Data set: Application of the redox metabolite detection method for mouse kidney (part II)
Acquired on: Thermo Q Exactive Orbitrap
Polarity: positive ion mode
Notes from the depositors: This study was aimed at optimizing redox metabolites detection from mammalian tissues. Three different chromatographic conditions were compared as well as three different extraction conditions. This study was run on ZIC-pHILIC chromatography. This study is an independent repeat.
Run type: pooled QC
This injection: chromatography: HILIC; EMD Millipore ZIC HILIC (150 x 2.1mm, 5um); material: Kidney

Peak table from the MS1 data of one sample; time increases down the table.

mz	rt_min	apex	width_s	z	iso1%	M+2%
276.126	7.43	6.8e4	10	-	-	-
612.183	7.43	4.9e4	12	-	-	-
206.102	7.43	4.5e4	22	-	-	-
332.279	7.43	3.9e4	24	-	-	-
131.086	7.43	3.8e4	10	-	-	-
194.085	7.46	2.3e5	174	-	-	-
291.105	7.46	1.7e5	15	-	-	-
578.065	7.46	1.5e5	15	-	-	-
90.055	7.46	1.2e5	19	-	-	-
117.068	7.46	9.4e4	12	-	-	-
293.135	7.46	8.4e4	21	-	-	-
588.111	7.46	7.5e4	18	-	-	-
156.102	7.46	5.9e4	39	-	-	-
121.065	7.46	5.2e4	19	-	-	-
160.035	7.46	4.4e4	10	-	-	-
126.091	7.46	4.2e4	33	-	-	-
200.128	7.46	3.6e4	15	-	-	-
165.113	7.46	3.5e4	31	-	-	-
330.141	7.48	1.0e5	19	-	-	-
174.085	7.48	8.4e4	19	-	-	-
247.092	7.48	5.2e4	21	-	-	-
576.411	7.48	4.6e4	25	-	-	-
248.027	7.48	4.3e4	10	-	-	-
285.083	7.51	2.5e5	19	-	-	-
123.044	7.51	1.8e5	19	-	-	-
115.123	7.51	1.6e5	76	-	-	-
147.044	7.51	1.0e5	18	-	-	-
226.045	7.51	8.6e4	19	-	-	-
323.039	7.51	8.2e4	19	-	-	-
248.008	7.51	5.0e4	37	-	-	-
203.139	7.51	5.0e4	12	-	-	-
202.922	7.51	4.9e4	18	-	-	-
403.305	7.51	4.7e4	19	-	-	-
394.353	7.51	4.5e4	19	-	-	-
465.377	7.51	4.4e4	25	-	-	-
201.160	7.51	4.2e4	19	-	-	-
88.112	7.51	3.6e4	7	-	-	-
241.154	7.53	2.6e5	24	-	-	-
153.041	7.53	1.3e5	18	-	-	-
197.975	7.53	1.3e5	18	-	-	-
119.049	7.53	1.0e5	18	-	-	-
162.929	7.53	6.4e4	82	-	-	-
191.105	7.53	4.8e4	9	-	-	-
334.186	7.56	1.5e5	13	-	-	-
241.116	7.56	6.1e4	27	-	-	-
227.079	7.56	5.9e4	15	-	-	-
273.217	7.56	5.3e4	9	-	-	-
240.096	7.56	4.8e4	21	-	-	-
307.065	7.58	2.4e5	18	-	-	-
211.105	7.58	1.6e5	15	-	-	-
138.055	7.58	1.1e5	30	-	-	-
182.190	7.58	1.0e5	64	-	-	-
251.988	7.58	9.2e4	22	-	-	-
252.159	7.58	8.5e4	158	-	-	-
213.123	7.58	6.7e4	33	-	-	-
291.118	7.58	6.5e4	13	-	-	-
152.071	7.58	5.9e4	27	-	-	-
145.100	7.58	5.6e4	16	-	-	-
432.238	7.58	4.2e4	21	-	-	-
210.089	7.58	4.0e4	12	-	-	-
760.584	7.58	3.8e4	16	-	-	-
296.073	7.58	3.8e4	15	-	-	-
275.160	7.61	3.3e5	16	1	13	-
269.149	7.61	2.5e5	16	-	-	-
214.119	7.61	2.0e5	21	-	-	-
218.114	7.61	1.0e5	21	-	-	-
302.160	7.61	9.7e4	18	-	-	-
156.029	7.61	7.5e4	31	-	-	-
230.006	7.61	6.9e4	82	-	-	-
402.170	7.61	6.9e4	10	-	-	-
218.988	7.61	6.8e4	15	-	-	-
139.075	7.61	4.8e4	36	-	-	-
420.198	7.61	4.4e4	18	-	-	-
147.080	7.61	4.3e4	37	-	-	-
396.916	7.61	4.3e4	22	-	-	-
100.024	7.61	3.3e4	18	-	-	-
260.160	7.63	1.0e5	15	-	-	-
234.982	7.63	4.3e4	24	-	-	-
174.992	7.63	3.8e4	16	-	-	-
306.300	7.63	3.6e4	12	-	-	-
233.150	7.63	3.6e4	10	-	-	-
326.146	7.63	3.5e4	10	-	-	-
202.144	7.63	3.3e4	10	-	-	-
256.093	7.66	6.2e4	12	-	-	-
219.134	7.68	2.1e5	16	-	-	-
189.087	7.68	1.6e5	21	-	-	-
276.144	7.68	1.4e5	18	-	-	-
170.964	7.68	5.6e4	6	-	-	-
230.102	7.68	5.5e4	13	-	-	-
255.134	7.71	3.7e5	18	1	15	-
314.182	7.71	1.3e5	16	-	-	-
224.186	7.71	4.4e4	42	-	-	-
165.091	7.71	3.7e4	10	-	-	-
224.059	7.73	6.1e4	18	-	-	-
243.145	7.73	6.0e4	10	-	-	-
189.149	7.73	5.1e4	94	-	-	-
137.096	7.73	4.0e4	7	-	-	-
419.991	7.76	3.2e5	27	-	-	-
441.973	7.76	8.4e4	25	-	-	-
342.170	7.76	5.8e4	73	-	-	-
109.101	7.76	5.6e4	90	-	-	-
331.161	7.76	3.7e4	12	-	-	-
132.102	7.78	2.7e5	25	-	-	-
122.081	7.78	2.5e5	16	-	-	-
144.066	7.78	2.2e5	16	-	-	-
224.977	7.78	1.3e5	10	-	-	-
266.962	7.78	1.0e5	15	-	-	-
231.170	7.78	1.0e5	12	-	-	-
118.123	7.78	9.8e4	19	-	-	-
550.218	7.78	7.6e4	45	-	-	-
422.028	7.78	6.9e4	12	-	-	-
234.185	7.78	6.9e4	102	-	-	-
169.086	7.78	5.6e4	24	-	-	-
186.185	7.78	5.3e4	93	-	-	-
330.337	7.78	3.9e4	12	-	-	-
229.155	7.81	3.5e5	16	-	-	-
260.074	7.81	3.0e5	21	-	-	-
220.081	7.81	2.2e5	19	-	-	-
421.085	7.81	1.4e5	28	-	-	-
242.065	7.81	1.2e5	10	-	-	-
80.948	7.81	1.0e5	13	-	-	-
242.114	7.81	9.9e4	18	-	-	-
201.123	7.81	8.4e4	10	-	-	-
191.111	7.81	6.0e4	34	-	-	-
244.118	7.81	5.2e4	30	-	-	-
199.123	7.81	5.0e4	16	-	-	-
288.203	7.81	4.9e4	9	-	-	-
457.158	7.81	4.1e4	13	-	-	-
238.092	7.83	1.0e5	59	-	-	-
395.017	7.83	9.7e4	13	-	-	-
262.129	7.83	8.4e4	28	-	-	-
190.144	7.83	8.2e4	12	-	-	-
74.060	7.83	6.5e4	13	-	-	-
106.086	7.83	5.8e4	97	-	-	-
759.222	7.83	5.3e4	87	-	-	-
393.095	7.86	1.7e5	13	-	-	-
684.203	7.86	9.5e4	67	-	-	-
225.048	7.86	9.0e4	16	-	-	-
169.035	7.86	6.9e4	6	-	-	-
131.118	7.86	5.2e4	40	-	-	-
173.092	7.88	1.8e5	18	-	-	-
399.012	7.88	1.7e5	28	-	-	-
413.983	7.88	1.3e5	36	-	-	-
158.118	7.88	9.7e4	27	-	-	-
288.144	7.88	9.6e4	25	-	-	-
332.005	7.88	9.3e4	43	-	-	-
203.066	7.91	2.6e5	16	-	-	-
244.129	7.91	2.2e5	21	-	-	-
249.108	7.91	1.2e5	16	-	-	-
367.022	7.91	1.0e5	10	-	-	-
400.004	7.91	8.8e4	36	-	-	-
185.117	7.91	7.2e4	45	-	-	-
261.054	7.91	7.0e4	12	-	-	-
394.353	7.91	6.4e4	15	-	-	-
153.127	7.91	6.1e4	99	-	-	-
325.143	7.93	2.0e5	16	-	-	-
102.091	7.93	2.0e5	13	-	-	-
548.983	7.93	1.6e5	7	-	-	-
178.131	7.93	1.5e5	65	-	-	-
200.184	7.93	1.2e5	155	-	-	-
373.109	7.93	1.1e5	16	-	-	-
260.149	7.93	8.9e4	24	-	-	-
166.107	7.93	8.4e4	73	-	-	-
243.108	7.93	8.0e4	24	-	-	-
266.111	7.93	5.9e4	13	-	-	-
181.008	7.95	2.9e5	25	-	-	-
248.124	7.95	2.4e5	22	-	-	-
332.170	7.95	1.5e5	12	-	-	-
363.972	7.95	1.2e5	24	-	-	-
214.180	7.95	1.2e5	142	-	-	-
103.039	7.95	1.0e5	15	-	-	-
371.101	7.95	9.5e4	9	-	-	-
239.128	7.95	7.1e4	125	-	-	-
476.199	7.95	5.2e4	76	-	-	-
378.943	7.98	2.1e5	22	-	-	-
810.132	7.98	1.9e5	13	-	-	-
89.035	7.98	1.8e5	18	-	-	-
399.347	7.98	1.6e5	19	-	-	-
385.116	7.98	1.1e5	12	-	-	-
162.338	7.98	1.1e5	12	-	-	-
489.398	7.98	9.2e4	142	-	-	-
317.170	7.98	8.8e4	18	-	-	-
178.107	7.98	8.7e4	40	-	-	-
85.028	7.98	8.6e4	15	-	-	-
342.983	7.98	8.4e4	10	-	-	-
405.570	7.98	7.7e4	10	-	-	-
149.060	7.98	7.1e4	45	-	-	-
407.111	8.00	2.2e5	18	-	-	-
259.129	8.00	2.0e5	13	-	-	-
161.130	8.00	1.5e5	19	-	-	-
314.171	8.00	1.2e5	16	-	-	-
180.159	8.00	9.3e4	13	-	-	-
169.133	8.00	8.5e4	30	-	-	-
161.832	8.00	8.5e4	15	-	-	-
183.078	8.00	8.2e4	48	-	-	-
116.107	8.00	8.1e4	36	-	-	-
252.123	8.00	7.8e4	40	-	-	-
760.219	8.00	6.3e4	7	-	-	-
162.056	8.03	4.0e5	9	-	-	-
198.089	8.03	3.4e5	15	-	-	-
289.139	8.03	2.4e5	13	-	-	-
321.010	8.03	2.3e5	19	-	-	-
322.004	8.03	2.2e5	16	-	-	-
334.139	8.03	1.4e5	13	-	-	-
418.157	8.03	1.2e5	28	-	-	-
611.184	8.03	1.1e5	33	-	-	-
380.242	8.03	1.1e5	49	-	-	-
737.987	8.03	9.0e4	15	-	-	-
792.590	8.03	7.4e4	15	-	-	-
148.097	8.03	6.8e4	39	-	-	-
144.102	8.05	3.5e5	18	-	-	-
246.145	8.05	2.8e5	13	-	-	-
237.108	8.05	2.4e5	88	-	-	-
364.063	8.05	1.2e5	18	-	-	-
718.922	8.05	9.4e4	12	-	-	-
303.119	8.05	9.3e4	12	-	-	-
694.024	8.05	8.2e4	16	-	-	-
177.091	8.05	6.6e4	31	-	-	-
680.968	8.08	3.8e5	13	1	32	-
356.961	8.08	2.8e5	15	-	-	-
702.949	8.08	2.1e5	16	1	29	-
384.951	8.08	1.2e5	27	-	-	-
112.076	8.08	1.0e5	22	-	-	-
263.000	8.08	8.6e4	15	-	-	-
371.316	8.08	8.5e4	48	-	-	-
197.154	8.08	7.6e4	148	-	-	-
242.113	8.08	5.4e4	12	-	-	-
168.138	8.08	5.1e4	33	-	-	-
121.065	8.08	5.0e4	15	-	-	-
197.090	8.10	3.4e5	21	-	-	-
269.039	8.10	2.9e5	15	-	-	-
314.207	8.10	1.7e5	22	-	-	-
203.103	8.10	1.4e5	18	-	-	-
323.012	8.10	1.3e5	16	-	-	-
229.958	8.10	1.3e5	10	-	-	-
213.064	8.10	1.2e5	22	-	-	-
272.999	8.10	1.2e5	19	-	-	-
397.979	8.10	1.1e5	19	-	-	-
302.087	8.10	8.1e4	10	-	-	-
492.989	8.10	8.0e4	9	-	-	-
204.098	8.10	7.2e4	13	-	-	-
685.203	8.10	6.6e4	21	-	-	-
332.005	8.10	6.4e4	40	-	-	-
260.124	8.10	6.3e4	21	-	-	-
359.204	8.10	5.8e4	7	-	-	-
203.139	8.13	3.1e5	16	-	-	-
370.172	8.13	2.6e5	15	-	-	-
334.186	8.13	2.4e5	13	-	-	-
274.187	8.13	2.1e5	19	-	-	-
214.091	8.13	1.8e5	157	-	-	-
520.989	8.13	1.5e5	21	-	-	-
521.013	8.13	1.4e5	18	-	-	-
364.964	8.13	9.9e4	24	-	-	-
388.154	8.13	9.3e4	13	-	-	-
318.166	8.13	9.1e4	10	-	-	-
381.117	8.13	7.9e4	13	-	-	-
341.991	8.13	7.9e4	12	-	-	-
566.000	8.13	7.2e4	13	-	-	-
382.001	8.13	6.2e4	9	-	-	-
304.300	8.13	5.6e4	43	-	-	-
131.082	8.15	8.7e4	18	-	-	-
226.159	8.15	5.6e4	33	-	-	-
144.066	8.15	4.4e4	12	-	-	-
277.175	8.15	4.4e4	9	-	-	-
343.107	8.18	9.0e4	15	-	-	-
276.156	8.18	6.6e4	13	-	-	-
291.021	8.18	5.3e4	12	-	-	-
212.164	8.18	5.0e4	31	-	-	-
273.254	8.18	3.6e4	16	-	-	-
284.124	8.20	8.4e4	12	-	-	-
168.077	8.20	6.1e4	13	-	-	-
181.033	8.20	4.9e4	12	-	-	-
121.101	8.20	4.1e4	12	-	-	-
227.114	8.23	2.5e5	16	-	-	-
275.124	8.23	1.2e5	19	-	-	-
246.181	8.23	9.6e4	13	-	-	-
205.057	8.23	7.8e4	16	-	-	-
350.138	8.23	6.8e4	13	-	-	-
340.268	8.23	5.3e4	37	-	-	-
127.112	8.23	5.1e4	40	-	-	-
347.181	8.23	4.5e4	9	-	-	-
132.077	8.23	4.2e4	7	-	-	-
596.077	8.25	2.7e5	15	1	18	-
374.138	8.25	1.8e5	13	-	-	-
618.059	8.25	9.8e4	10	-	-	-
203.015	8.25	8.2e4	18	-	-	-
396.121	8.25	6.8e4	10	-	-	-
387.019	8.25	6.7e4	13	-	-	-
232.169	8.25	6.0e4	42	-	-	-
336.165	8.25	5.9e4	9	-	-	-
193.002	8.25	5.6e4	24	-	-	-
415.043	8.25	5.5e4	31	-	-	-
147.080	8.25	4.8e4	36	-	-	-
183.102	8.25	4.4e4	13	-	-	-
325.016	8.30	5.9e4	12	-	-	-
251.988	8.30	5.6e4	9	-	-	-
191.066	8.30	4.6e4	18	-	-	-
312.167	8.30	4.0e4	25	-	-	-
236.014	8.33	3.8e5	18	-	-	-
387.147	8.33	2.2e5	13	-	-	-
277.089	8.33	1.4e5	27	-	-	-
201.016	8.33	1.4e5	13	-	-	-
361.172	8.33	7.6e4	19	-	-	-
222.998	8.33	5.5e4	10	-	-	-
416.156	8.33	4.3e4	10	-	-	-
265.180	8.33	4.2e4	10	-	-	-
89.107	8.33	3.7e4	10	-	-	-
304.086	8.35	1.3e5	18	-	-	-
87.044	8.35	6.6e4	22	-	-	-
192.087	8.35	5.7e4	12	-	-	-
291.155	8.38	1.9e5	19	-	-	-
308.046	8.38	1.1e5	18	-	-	-
322.107	8.38	1.1e5	16	-	-	-
129.055	8.38	1.1e5	16	-	-	-
332.118	8.38	1.0e5	18	-	-	-
147.065	8.38	8.8e4	12	-	-	-
228.144	8.38	8.2e4	16	-	-	-
200.113	8.38	7.4e4	15	-	-	-
243.145	8.38	6.1e4	16	-	-	-
305.134	8.38	4.7e4	13	-	-	-
231.065	8.38	4.5e4	9	-	-	-
193.122	8.38	4.3e4	21	-	-	-
173.154	8.38	4.0e4	30	-	-	-
218.102	8.38	3.9e4	12	-	-	-
223.040	8.38	3.4e4	10	-	-	-
157.086	8.38	3.3e4	13	-	-	-
406.132	8.40	2.5e5	28	1	17	-
233.063	8.40	2.0e5	24	-	-	-
290.134	8.40	1.5e5	13	-	-	-
188.176	8.40	1.5e5	118	-	-	-
165.076	8.40	9.2e4	15	-	-	-
227.050	8.40	8.7e4	12	-	-	-
261.026	8.40	6.9e4	12	-	-	-
287.060	8.40	6.9e4	12	-	-	-
252.054	8.40	6.0e4	25	-	-	-
327.078	8.40	5.8e4	33	-	-	-
384.150	8.40	5.8e4	13	-	-	-
331.023	8.40	5.6e4	12	-	-	-
246.082	8.40	5.6e4	9	-	-	-
612.183	8.40	5.5e4	33	-	-	-
156.150	8.40	5.2e4	24	-	-	-
312.116	8.40	5.2e4	10	-	-	-
156.029	8.40	5.1e4	34	-	-	-
228.054	8.40	4.9e4	25	-	-	-
225.196	8.40	4.5e4	37	-	-	-
166.098	8.40	4.1e4	36	-	-	-
177.055	8.40	4.0e4	21	-	-	-
205.078	8.43	1.1e5	13	-	-	-
139.018	8.43	8.6e4	112	-	-	-
378.151	8.43	7.1e4	13	-	-	-
162.929	8.43	6.2e4	19	-	-	-
261.181	8.43	3.7e4	13	-	-	-
322.910	8.45	4.3e4	9	-	-	-
285.093	8.45	3.7e4	7	-	-	-
389.240	8.48	5.4e4	13	-	-	-
178.071	8.48	5.0e4	19	-	-	-
274.092	8.48	4.1e4	13	-	-	-
263.111	8.50	1.3e5	13	-	-	-
144.927	8.50	1.1e5	25	-	-	-
234.918	8.50	4.7e4	13	-	-	-
202.922	8.50	4.1e4	15	-	-	-
221.074	8.50	3.5e4	22	-	-	-
822.937	8.53	6.7e4	6	-	-	-
308.122	8.53	5.3e4	13	-	-	-
168.946	8.53	5.2e4	21	-	-	-
117.066	8.53	4.8e4	25	-	-	-
169.086	8.53	4.5e4	18	-	-	-
176.128	8.55	3.6e5	18	-	-	-
370.172	8.55	9.2e4	13	-	-	-
185.590	8.55	8.1e4	12	-	-	-
361.208	8.55	7.5e4	12	-	-	-
320.170	8.55	7.4e4	12	-	-	-
279.047	8.55	5.7e4	21	-	-	-
202.144	8.55	3.9e4	7	-	-	-
358.980	8.55	3.8e4	19	-	-	-
202.069	8.58	1.8e5	25	-	-	-
185.963	8.58	1.5e5	21	-	-	-
187.108	8.58	1.5e5	16	-	-	-
123.989	8.58	1.2e5	19	-	-	-
244.129	8.58	9.9e4	18	-	-	-
299.135	8.58	7.9e4	15	-	-	-
454.192	8.58	6.3e4	12	-	-	-
121.966	8.58	6.1e4	34	-	-	-
222.113	8.58	6.0e4	37	-	-	-
174.998	8.58	5.6e4	36	-	-	-
203.066	8.58	5.3e4	18	-	-	-
233.046	8.58	5.2e4	24	-	-	-
354.285	8.58	4.1e4	31	-	-	-
141.999	8.60	3.9e5	22	-	-	-
183.149	8.60	1.0e5	25	-	-	-
230.990	8.60	9.9e4	15	-	-	-
332.095	8.60	6.9e4	12	-	-	-
177.069	8.60	6.6e4	16	-	-	-
143.995	8.60	4.9e4	9	-	-	-
183.102	8.60	4.9e4	18	-	-	-
457.158	8.60	4.9e4	28	-	-	-
168.123	8.60	4.8e4	31	-	-	-
215.164	8.60	4.4e4	30	-	-	-
239.114	8.60	4.0e4	9	-	-	-
310.113	8.62	1.8e5	15	-	-	-
